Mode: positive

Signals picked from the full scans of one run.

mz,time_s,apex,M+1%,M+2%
465.191,784,1.2e2,50,-
417.215,792,2.0e2,28,-
491.140,792,9.0e1,-,-
337.256,793,4.5e2,26,-
457.205,795,1.3e2,-,-
338.258,795,1.2e2,-,-
465.229,812,5.6e2,28,-
447.221,812,4.3e2,-,-
483.236,812,2.1e2,-,-
270.086,812,1.1e2,-,-
987.430,812,1.1e2,64,-
311.239,813,1.2e3,-,-
505.218,813,4.5e2,26,-
483.242,813,2.1e2,-,-
893.407,813,2.1e2,-,-
1021.360,813,1.1e2,51,49
965.451,813,3.6e2,55,19
312.247,813,3.5e2,-,-
290.596,813,8.8e1,-,-
539.153,814,2.2e2,33,50
448.229,814,1.1e2,-,-
302.967,815,1.1e2,-,-
336.308,824,1.1e2,-,-
524.335,827,1.7e2,35,-
337.257,843,1.6e2,-,-
355.268,844,1.1e2,29,-
263.227,844,1.7e2,-,-
335.134,848,3.1e2,21,50
352.306,848,1.3e2,-,-
374.284,848,8.9e1,-,-
280.227,849,1.8e2,-,-
279.216,849,7.3e2,-,-
1045.510,851,9.3e1,68,-
497.276,852,3.3e2,28,-
712.413,852,4.3e2,29,-
271.075,852,1.4e2,-,-
740.868,852,1.3e2,92,-
498.276,852,9.4e1,-,-
335.240,853,2.3e2,25,-
736.387,853,9.3e1,-,-
728.435,854,3.8e2,46,17
550.376,854,3.0e2,-,-
667.333,854,9.3e1,-,-
733.388,854,2.4e3,42,14
711.409,854,9.4e2,-,-
549.374,854,7.4e2,40,-
739.367,854,3.3e2,76,-
756.464,854,2.6e2,43,15
742.442,854,2.3e2,51,-
385.171,854,1.6e2,44,-
693.401,854,1.5e2,-,-
531.363,855,1.6e3,40,10
813.330,855,1.5e2,44,46
767.323,855,1.1e2,65,55
1443.765,855,9.2e1,89,39
707.341,855,9.0e1,52,-
384.170,855,3.0e2,53,-
271.178,856,1.5e2,-,-
337.256,856,9.8e1,-,-
433.217,856,9.3e1,-,-
813.324,856,1.5e2,44,-
263.227,857,9.4e1,-,-
599.364,857,3.4e2,-,-
633.364,857,3.2e2,42,-
617.372,857,3.1e2,44,12
616.360,857,1.9e2,-,-
583.372,857,1.1e2,55,-
672.376,857,9.0e1,-,-
573.352,857,8.7e1,-,-
600.368,858,1.0e3,59,16
616.366,858,1.8e2,-,-
615.357,858,1.4e2,-,-
581.361,858,9.1e1,-,-
466.237,865,1.0e2,-,-
465.231,869,4.4e2,-,-
448.224,870,1.1e2,-,-
539.152,871,1.4e2,-,-
466.232,873,1.2e2,-,-
505.218,874,2.6e2,-,-
447.221,876,5.4e2,25,-
465.229,876,5.1e2,25,-
256.254,876,2.9e2,18,-
311.244,877,1.6e2,26,-
539.156,877,1.5e2,-,-
466.230,878,1.2e2,-,-
637.257,879,6.5e2,38,10
654.285,879,1.3e2,-,-
637.253,879,6.6e2,38,10
659.236,879,1.7e2,37,-
541.155,880,1.1e2,35,-
682.313,880,9.0e1,-,-
726.419,880,2.3e2,-,-
731.373,881,8.4e2,48,11
529.351,881,4.0e2,37,10
727.425,882,9.1e1,-,-
743.373,886,8.7e1,45,-
467.245,891,1.0e2,-,-
314.264,891,1.0e2,-,-
282.267,892,1.7e2,23,-
313.258,893,3.9e2,-,-
541.167,899,1.7e2,31,40
337.150,899,3.0e2,26,46
829.434,899,8.6e1,-,-
736.408,901,1.3e2,-,-
354.316,901,8.8e1,-,-
507.233,901,3.9e2,28,8
735.405,904,3.1e2,-,-
141.984,904,1.0e2,-,-
308.282,906,1.0e2,24,-
112.018,907,4.5e2,-,-
111.524,908,1.5e2,-,-
184.983,909,1.3e2,-,-
143.962,909,1.2e2,-,-
140.994,909,9.1e1,-,-
139.989,910,1.9e2,-,-
111.019,911,7.8e2,-,-
100.512,911,2.2e2,-,-
591.213,913,3.6e2,42,-
113.018,914,9.7e1,-,-
112.520,914,9.5e1,-,-
589.199,915,3.1e2,40,-
829.435,915,1.3e2,-,-
243.876,917,8.7e1,-,-
371.079,918,1.1e2,-,-
593.227,918,1.9e3,42,10
559.091,918,2.5e2,51,41
560.086,918,1.1e2,-,-
441.287,918,9.5e1,-,-
423.288,919,1.4e2,-,-
334.291,924,8.5e1,-,-
184.984,924,1.2e2,-,-
184.982,925,1.3e2,-,-
733.393,925,8.9e1,-,-
141.984,928,8.8e1,-,-
139.990,931,1.6e2,-,-
184.980,934,9.4e1,-,-
141.981,934,8.7e1,-,-
617.370,936,1.3e2,49,-
600.374,936,1.4e2,50,-
599.364,936,1.1e2,-,-
531.368,940,1.0e2,-,-
571.355,941,4.0e2,39,-
184.981,942,8.7e1,-,-
580.535,944,9.8e1,-,-
552.508,944,8.9e1,-,-
397.192,947,1.4e2,27,-
566.516,951,9.1e1,-,-
711.408,952,1.7e2,52,-
606.544,954,8.7e1,-,-
564.509,955,8.5e1,-,-
441.288,956,8.6e1,-,-
813.443,956,2.5e2,45,16
285.286,957,1.7e2,-,-
580.538,958,9.0e1,-,-
566.521,958,9.4e1,-,-
617.373,959,1.1e2,-,-
620.563,959,9.0e1,-,-
599.364,960,2.0e2,-,-
600.376,960,2.0e2,48,-
665.335,960,1.1e2,-,-
368.270,960,1.4e2,-,-
349.256,961,1.6e2,-,-
310.273,961,2.1e3,-,-
311.292,961,1.2e3,20,-
367.261,961,6.1e2,-,-
293.272,961,2.0e2,-,-
619.564,961,1.1e2,-,-
620.569,961,1.1e2,-,-
389.245,961,1.1e2,-,-
222.141,962,9.1e1,-,-
578.519,965,1.0e2,-,-
606.550,965,8.8e1,-,-
580.537,965,9.7e1,-,-
604.533,967,8.7e1,-,-
592.532,968,1.0e2,-,-
594.549,969,1.1e2,-,-
336.303,971,1.2e3,-,-
337.311,971,3.5e2,-,-
319.282,971,2.8e2,-,-
290.195,971,8.6e1,-,-
310.297,971,1.5e2,-,-
592.530,974,9.2e1,53,-
620.557,975,9.1e1,-,-
633.099,976,1.8e2,57,-
607.250,978,1.8e2,37,-
592.527,981,8.5e1,-,-
580.533,983,8.9e1,-,-
592.540,983,9.1e1,-,-
837.523,984,1.1e2,-,-
610.138,984,1.2e2,-,-
606.548,985,8.6e1,-,-
793.503,985,9.9e1,-,-
594.545,985,8.9e1,-,-
749.471,987,1.1e2,46,27
749.482,987,9.4e1,52,-
608.557,988,8.8e1,46,60
101.075,988,1.5e2,-,-
813.445,989,1.3e2,-,-
705.459,989,1.0e2,44,-
661.441,991,9.6e1,-,-
